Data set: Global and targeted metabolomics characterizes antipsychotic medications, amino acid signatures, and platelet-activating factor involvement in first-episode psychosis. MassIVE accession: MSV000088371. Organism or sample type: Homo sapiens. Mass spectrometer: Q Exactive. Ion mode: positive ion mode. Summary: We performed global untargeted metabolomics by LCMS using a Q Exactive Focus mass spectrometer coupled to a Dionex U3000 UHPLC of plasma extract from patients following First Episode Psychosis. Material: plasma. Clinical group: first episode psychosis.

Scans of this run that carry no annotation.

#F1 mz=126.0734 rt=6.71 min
W, 0-4%: 126.073
M, 4-15%: 71.952, 75.026, 120.981, 79.021
S, 15-50%: 93.037, 102.970
VS, 50-100%: 56.965, 84.960

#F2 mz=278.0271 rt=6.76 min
W, 0-4%: 73.991, 251.008, 55.935
M, 4-15%: 255.012, 273.022
S, 15-50%: 250.006, 231.996, 236.072
VS, 50-100%: 56.965

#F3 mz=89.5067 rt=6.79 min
W, 0-4%: 70.254
S, 15-50%: 55.935, 72.937
VS, 50-100%: 56.965

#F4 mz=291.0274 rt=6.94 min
W, 0-4%: 62.003
M, 4-15%: 164.927, 139.074, 240.919, 110.867, 92.901, 120.102, 58.993
S, 15-50%: 56.965
VS, 50-100%: 291.028

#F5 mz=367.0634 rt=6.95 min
W, 0-4%: 199.241
M, 4-15%: 344.047, 264.969, 219.018
S, 15-50%: 201.008, 321.032, 339.043, 362.058
VS, 50-100%: 56.965

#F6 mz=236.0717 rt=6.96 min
M, 4-15%: 73.991, 86.870, 74.975, 123.913, 55.055
S, 15-50%: 55.935, 231.994
VS, 50-100%: 56.965

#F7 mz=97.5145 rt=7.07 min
M, 4-15%: 55.935, 72.937, 90.948
VS, 50-100%: 56.965

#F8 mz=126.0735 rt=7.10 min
M, 4-15%: 120.981, 71.952, 93.037
S, 15-50%: 102.970
VS, 50-100%: 56.965, 84.960

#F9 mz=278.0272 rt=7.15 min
M, 4-15%: 255.011, 236.072, 273.022, 74.975, 213.984, 232.999, 73.991
VS, 50-100%: 56.965, 231.995, 250.006

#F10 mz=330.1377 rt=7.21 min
M, 4-15%: 229.034, 192.067, 165.054, 298.091, 140.049
S, 15-50%: 330.137, 164.049, 84.081, 273.080
VS, 50-100%: 272.076

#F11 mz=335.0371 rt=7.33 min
M, 4-15%: 312.021, 207.033, 243.053, 95.128, 69.034
S, 15-50%: 225.043, 289.006, 307.017
VS, 50-100%: 56.965

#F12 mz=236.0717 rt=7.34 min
M, 4-15%: 236.071, 91.923, 73.992, 55.935, 86.043, 51.023
S, 15-50%: 231.996
VS, 50-100%: 56.965

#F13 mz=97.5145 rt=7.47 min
M, 4-15%: 72.937, 90.948
S, 15-50%: 55.935
VS, 50-100%: 56.965

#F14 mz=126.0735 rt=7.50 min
M, 4-15%: 120.981, 71.952, 93.037
S, 15-50%: 102.970
VS, 50-100%: 56.965, 84.960

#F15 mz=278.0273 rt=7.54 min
W, 0-4%: 232.999
M, 4-15%: 236.072, 255.012, 273.022, 74.976, 213.983, 73.991
VS, 50-100%: 56.965, 250.006, 231.995

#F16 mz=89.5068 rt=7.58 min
W, 0-4%: 57.935
S, 15-50%: 55.935, 72.937
VS, 50-100%: 56.965

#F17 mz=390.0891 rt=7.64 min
W, 0-4%: 149.023
M, 4-15%: 162.992, 144.981, 119.002
S, 15-50%: 385.084
VS, 50-100%: 56.965

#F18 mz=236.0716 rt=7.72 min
M, 4-15%: 55.935, 73.991, 236.072, 213.923, 57.070, 104.027, 72.937
S, 15-50%: 231.995
VS, 50-100%: 56.965

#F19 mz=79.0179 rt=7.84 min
W, 0-4%: 79.021, 54.920, 72.221, 75.730
M, 4-15%: 63.998
S, 15-50%: 53.003
VS, 50-100%: 56.965

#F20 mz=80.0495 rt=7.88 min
M, 4-15%: 63.998
S, 15-50%: 53.003, 80.050
VS, 50-100%: 56.965

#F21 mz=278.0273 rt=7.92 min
W, 0-4%: 213.984, 251.009
M, 4-15%: 255.011, 236.072, 273.022, 74.976, 73.991
VS, 50-100%: 56.965, 250.006, 231.995

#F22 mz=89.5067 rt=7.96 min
W, 0-4%: 64.536
M, 4-15%: 72.937
S, 15-50%: 55.935
VS, 50-100%: 56.965

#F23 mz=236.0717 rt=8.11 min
W, 0-4%: 81.070, 141.860, 196.169, 213.025
M, 4-15%: 187.029, 55.935, 236.072, 73.991
S, 15-50%: 231.995
VS, 50-100%: 56.965

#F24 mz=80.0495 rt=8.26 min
M, 4-15%: 55.018
S, 15-50%: 53.003, 80.049
VS, 50-100%: 56.965

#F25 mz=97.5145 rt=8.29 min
W, 0-4%: 90.948
M, 4-15%: 55.935, 72.937
VS, 50-100%: 56.965

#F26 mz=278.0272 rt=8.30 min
M, 4-15%: 255.011, 236.072, 273.022, 74.975, 73.991, 213.984, 232.998
VS, 50-100%: 56.965, 250.006, 231.995

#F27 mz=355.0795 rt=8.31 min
W, 0-4%: 242.956, 51.940, 288.718, 181.080, 231.033
M, 4-15%: 198.965, 311.090, 91.923
S, 15-50%: 62.982
VS, 50-100%: 355.080

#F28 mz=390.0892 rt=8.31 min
W, 0-4%: 367.073
M, 4-15%: 293.127, 162.991, 210.959, 149.023, 146.996, 144.981
S, 15-50%: 385.083, 275.117
VS, 50-100%: 56.965

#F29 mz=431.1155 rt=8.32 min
W, 0-4%: 210.958
M, 4-15%: 293.126, 162.991, 367.073, 408.101, 192.948, 144.981
S, 15-50%: 275.117, 385.084
VS, 50-100%: 56.965

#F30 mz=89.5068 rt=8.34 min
M, 4-15%: 57.935
S, 15-50%: 55.935, 72.937
VS, 50-100%: 56.965

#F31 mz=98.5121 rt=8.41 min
M, 4-15%: 55.935, 91.925, 72.937, 57.935, 72.945, 51.014
VS, 50-100%: 56.965

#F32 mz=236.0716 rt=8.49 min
M, 4-15%: 196.169, 236.071, 55.935, 91.924, 73.906, 95.049, 147.133, 103.890
S, 15-50%: 231.995
VS, 50-100%: 56.965

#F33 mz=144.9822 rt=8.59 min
M, 4-15%: 84.960, 97.008, 122.020, 88.076, 60.045
S, 15-50%: 121.966, 56.965
VS, 50-100%: 62.929

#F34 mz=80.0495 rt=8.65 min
M, 4-15%: 63.998, 55.018
S, 15-50%: 53.003, 80.050
VS, 50-100%: 56.965

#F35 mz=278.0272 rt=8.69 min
W, 0-4%: 251.009
M, 4-15%: 255.012, 236.072, 73.991, 273.022, 74.976, 213.984
S, 15-50%: 231.995
VS, 50-100%: 56.965, 250.006

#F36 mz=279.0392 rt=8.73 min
W, 0-4%: 255.011, 232.999, 252.001
M, 4-15%: 149.023
S, 15-50%: 279.040, 250.006, 231.995
VS, 50-100%: 56.965

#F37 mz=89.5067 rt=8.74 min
S, 15-50%: 55.935, 72.937, 57.935
VS, 50-100%: 56.965

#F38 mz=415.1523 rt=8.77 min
W, 0-4%: 53.073
M, 4-15%: 76.039, 273.054, 230.907, 93.934
S, 15-50%: 415.155
VS, 50-100%: 142.939

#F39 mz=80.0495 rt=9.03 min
M, 4-15%: 63.998, 55.018
S, 15-50%: 80.050
VS, 50-100%: 56.965, 53.003

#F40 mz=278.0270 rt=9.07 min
W, 0-4%: 251.008
M, 4-15%: 255.011, 236.072, 273.022, 74.975, 73.991, 213.984
VS, 50-100%: 56.965, 250.006, 231.995

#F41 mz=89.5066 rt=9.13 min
M, 4-15%: 57.935
S, 15-50%: 55.935, 72.937
VS, 50-100%: 56.965

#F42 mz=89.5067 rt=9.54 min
W, 0-4%: 82.988
S, 15-50%: 72.937, 55.935, 57.935
VS, 50-100%: 56.965

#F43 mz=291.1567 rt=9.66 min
W, 0-4%: 97.979
M, 4-15%: 56.965
VS, 50-100%: 291.157

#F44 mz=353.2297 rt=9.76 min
M, 4-15%: 184.075, 55.055, 278.340, 184.221, 62.929, 56.965, 69.070, 56.050
VS, 50-100%: 353.229

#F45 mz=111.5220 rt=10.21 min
M, 4-15%: 56.965, 71.014, 56.034
VS, 50-100%: 57.935, 59.931

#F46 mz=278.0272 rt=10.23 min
W, 0-4%: 251.008
M, 4-15%: 255.011, 236.072, 273.022, 74.975, 73.991, 213.984
VS, 50-100%: 56.965, 231.995, 250.006

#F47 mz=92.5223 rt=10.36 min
M, 4-15%: 61.928, 62.929, 80.970, 51.024
S, 15-50%: 52.019, 60.958
VS, 50-100%: 59.931

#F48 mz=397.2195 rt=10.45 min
W, 0-4%: 62.919, 105.051
M, 4-15%: 184.074, 56.965, 56.050, 124.999
VS, 50-100%: 397.220

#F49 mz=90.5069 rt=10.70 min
W, 0-4%: 72.937
M, 4-15%: 55.935
S, 15-50%: 57.935, 59.931
VS, 50-100%: 56.965

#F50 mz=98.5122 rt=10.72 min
M, 4-15%: 91.923, 55.935, 69.028
S, 15-50%: 57.935
VS, 50-100%: 56.965

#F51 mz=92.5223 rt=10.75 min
M, 4-15%: 61.928, 62.929, 68.942, 74.913, 60.931
S, 15-50%: 52.019, 60.958
VS, 50-100%: 59.931

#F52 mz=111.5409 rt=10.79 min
M, 4-15%: 71.207, 78.331, 98.114, 69.685
S, 15-50%: 59.931
VS, 50-100%: 57.935

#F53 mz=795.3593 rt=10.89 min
M, 4-15%: 410.180, 795.361, 184.073, 91.924
VS, 50-100%: 409.175

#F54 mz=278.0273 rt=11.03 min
M, 4-15%: 255.011, 236.072, 73.991, 273.021
S, 15-50%: 250.006, 231.995
VS, 50-100%: 56.965

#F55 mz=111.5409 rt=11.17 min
W, 0-4%: 99.198, 70.566, 59.584
M, 4-15%: 58.344, 55.018, 80.207
S, 15-50%: 59.931
VS, 50-100%: 57.935

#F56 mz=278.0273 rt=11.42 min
W, 0-4%: 213.984
M, 4-15%: 236.072, 73.991, 255.011, 273.022
S, 15-50%: 250.006, 231.995
VS, 50-100%: 56.965

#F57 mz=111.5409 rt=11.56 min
W, 0-4%: 56.965, 74.938, 54.980
S, 15-50%: 59.931
VS, 50-100%: 57.935

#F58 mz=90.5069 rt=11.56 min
W, 0-4%: 72.937
M, 4-15%: 55.935
S, 15-50%: 59.931
VS, 50-100%: 56.965, 57.935

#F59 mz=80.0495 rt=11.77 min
M, 4-15%: 63.998, 55.018, 59.930, 61.027
S, 15-50%: 80.049, 56.965
VS, 50-100%: 53.003

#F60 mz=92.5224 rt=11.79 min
M, 4-15%: 62.929, 60.958, 60.931, 63.928
S, 15-50%: 52.019, 61.928
VS, 50-100%: 59.931

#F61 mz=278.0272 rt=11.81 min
W, 0-4%: 51.023
M, 4-15%: 236.072, 255.011, 251.009, 73.991
S, 15-50%: 250.006, 231.995
VS, 50-100%: 56.965

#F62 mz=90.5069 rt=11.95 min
W, 0-4%: 72.937
M, 4-15%: 55.935
S, 15-50%: 59.931
VS, 50-100%: 57.935, 56.965

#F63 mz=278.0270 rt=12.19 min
W, 0-4%: 255.011, 57.070, 74.976
M, 4-15%: 236.072, 73.991
S, 15-50%: 250.006, 231.995
VS, 50-100%: 56.965

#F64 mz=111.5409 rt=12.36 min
M, 4-15%: 74.938, 91.926
S, 15-50%: 59.931
VS, 50-100%: 57.935

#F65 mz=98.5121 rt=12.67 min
M, 4-15%: 71.050
S, 15-50%: 57.935, 91.924
VS, 50-100%: 56.965

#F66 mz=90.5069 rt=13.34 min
W, 0-4%: 65.039
M, 4-15%: 55.935
S, 15-50%: 59.931
VS, 50-100%: 57.935, 56.965

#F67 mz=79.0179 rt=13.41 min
M, 4-15%: 53.039, 53.998, 61.011, 57.935, 51.024
S, 15-50%: 63.998, 79.021, 56.965, 55.018
VS, 50-100%: 53.003

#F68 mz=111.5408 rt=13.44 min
VS, 50-100%: 57.935, 59.931

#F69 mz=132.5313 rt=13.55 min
W, 0-4%: 97.010, 74.938
M, 4-15%: 61.928, 62.929
S, 15-50%: 116.972, 115.964, 118.967, 117.960
VS, 50-100%: 57.935, 59.931

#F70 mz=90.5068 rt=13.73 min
W, 0-4%: 50.015, 65.039
S, 15-50%: 59.931
VS, 50-100%: 57.935, 56.965

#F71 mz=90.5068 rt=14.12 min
W, 0-4%: 65.039
S, 15-50%: 59.931, 56.965
VS, 50-100%: 57.935

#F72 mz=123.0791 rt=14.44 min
W, 0-4%: 88.023, 81.070
M, 4-15%: 82.053, 95.049, 79.018, 50.016
VS, 50-100%: 56.965

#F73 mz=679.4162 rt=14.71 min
W, 0-4%: 86.096, 656.132, 518.508, 280.898, 336.820, 89.894
M, 4-15%: 184.074
VS, 50-100%: 679.418

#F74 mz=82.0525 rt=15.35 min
M, 4-15%: 56.965
S, 15-50%: 54.034
VS, 50-100%: 56.050
